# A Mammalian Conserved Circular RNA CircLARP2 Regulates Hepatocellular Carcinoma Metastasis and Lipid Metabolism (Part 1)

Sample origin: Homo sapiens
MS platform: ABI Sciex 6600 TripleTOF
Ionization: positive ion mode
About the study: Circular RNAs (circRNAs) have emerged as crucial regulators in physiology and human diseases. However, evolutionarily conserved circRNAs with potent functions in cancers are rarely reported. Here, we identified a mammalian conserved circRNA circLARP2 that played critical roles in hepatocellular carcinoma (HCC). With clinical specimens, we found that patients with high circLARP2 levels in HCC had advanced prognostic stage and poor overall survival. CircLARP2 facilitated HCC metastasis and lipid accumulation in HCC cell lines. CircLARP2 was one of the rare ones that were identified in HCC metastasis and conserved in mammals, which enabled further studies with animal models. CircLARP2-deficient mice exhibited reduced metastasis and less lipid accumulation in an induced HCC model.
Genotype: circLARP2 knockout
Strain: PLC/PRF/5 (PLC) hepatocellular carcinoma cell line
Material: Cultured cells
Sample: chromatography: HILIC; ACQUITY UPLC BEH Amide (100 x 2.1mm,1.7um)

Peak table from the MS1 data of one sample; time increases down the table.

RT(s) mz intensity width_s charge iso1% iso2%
966 860.744 3.0e6 11 1 54 23
966 817.708 2.3e6 17 - - -
966 1463.924 1.9e6 7 1 74 -
966 1040.823 1.6e6 10 1 76 34
967 1471.033 7.8e6 12 1 86 44
967 1469.937 3.5e6 8 1 87 54
967 868.737 2.2e6 8 1 60 -
967 1014.808 2.2e6 10 1 63 24
968 599.502 1.4e7 12 1 42 -
968 894.753 3.8e6 6 1 58 19
968 518.492 1.8e6 8 1 39 -
969 866.723 2.3e6 6 1 73 -
970 680.690 6.2e6 6 1 54 12
970 1361.948 2.9e6 9 1 78 35
971 1387.963 1.7e7 7 1 86 41
971 1452.998 1.0e7 8 - - -
971 1409.943 7.3e6 8 1 97 45
971 1473.974 5.6e6 8 1 81 70
971 780.706 2.5e6 9 1 49 15
971 892.737 2.3e6 9 1 65 -
971 1455.004 2.2e6 8 1 47 -
971 650.680 2.2e6 6 1 47 -
971 778.690 2.1e6 15 1 62 -
971 1378.973 2.0e6 8 1 77 38
971 535.471 1.8e6 9 1 39 -
971 1383.928 1.5e6 8 1 79 44
972 561.487 1.2e7 10 1 43 -
972 1405.993 9.8e6 7 1 49 20
972 1469.020 8.3e6 8 1 93 -
972 589.518 6.6e6 16 - - -
972 806.722 3.2e6 12 1 53 16
972 920.768 2.6e6 11 1 71 -
972 724.716 2.1e6 6 1 48 -
972 1493.019 1.8e6 16 1 98 -
972 1498.063 1.6e6 7 1 51 -
973 649.518 1.6e6 15 1 47 -
974 674.680 2.3e6 7 1 50 -
975 1432.009 8.0e6 10 1 75 -
975 1435.959 6.0e6 8 1 90 40
975 1460.038 1.9e6 10 1 52 -
976 1413.978 1.3e7 10 1 97 45
976 991.816 5.6e6 7 1 61 24
976 997.856 4.0e6 10 1 24 -
976 1457.939 1.5e6 8 1 87 49
978 587.502 5.4e6 10 1 45 -
978 729.635 3.9e6 8 1 50 -
979 995.850 1.6e7 10 1 65 -
979 755.651 4.1e6 5 1 57 -
979 1461.979 1.8e6 7 1 109 76
979 946.784 1.7e6 9 1 66 30
979 832.738 1.6e6 10 1 61 -
980 750.696 7.8e6 5 1 47 -
980 715.658 7.0e6 5 1 55 -
980 1440.002 6.1e6 7 1 93 45
980 1021.866 6.0e6 9 1 67 30
980 778.727 5.6e6 4 1 57 -
980 451.414 5.5e6 5 1 38 -
980 928.771 4.8e6 9 1 63 20
980 1458.025 4.3e6 6 1 88 -
980 1445.937 3.8e6 5 1 98 -
980 752.710 3.7e6 9 1 60 -
980 902.755 2.8e6 11 1 57 -
980 1047.881 2.4e6 14 1 93 -
980 918.753 1.8e6 15 - - -
981 1397.944 1.0e7 5 1 88 -
981 1349.947 3.6e6 5 1 87 -
981 597.487 2.7e6 9 1 42 -
981 843.726 2.6e6 14 - - -
981 1371.926 1.8e6 6 1 69 -
981 703.620 1.7e6 4 - - -
982 1392.989 1.9e7 6 1 78 42
982 625.518 5.2e6 10 1 36 -
982 1366.973 2.5e6 7 1 78 -
982 663.627 2.4e6 5 1 57 -
982 1450.056 2.4e6 4 - - -
982 698.665 1.5e6 5 - - -
982 1439.916 1.5e6 6 1 97 -
982 339.289 6.3e6 9 1 23 -
982 1503.098 1.9e6 9 1 75 -
982 325.288 1.8e6 4 - - -
983 907.727 2.6e7 8 - - -
983 577.424 1.5e7 6 1 45 14
983 591.440 1.4e7 5 - - -
983 767.596 1.1e7 6 1 58 22
983 831.663 9.8e6 5 1 63 33
983 263.127 8.5e6 6 - - -
983 689.643 8.0e6 6 1 50 13
983 545.507 7.4e6 6 1 50 -
983 936.778 7.3e6 6 1 80 -
983 425.398 6.6e6 5 1 34 -
983 409.382 6.3e6 5 1 29 -
983 724.681 6.0e6 8 1 63 -
983 575.410 5.6e6 4 1 46 -
983 753.580 5.5e6 6 1 56 -
983 643.471 5.0e6 5 1 44 -
983 521.362 4.7e6 6 - - -
983 549.393 4.5e6 6 1 41 -
983 950.795 4.5e6 6 1 54 -
983 442.303 3.9e6 5 - - -
983 550.591 3.2e6 6 - - -
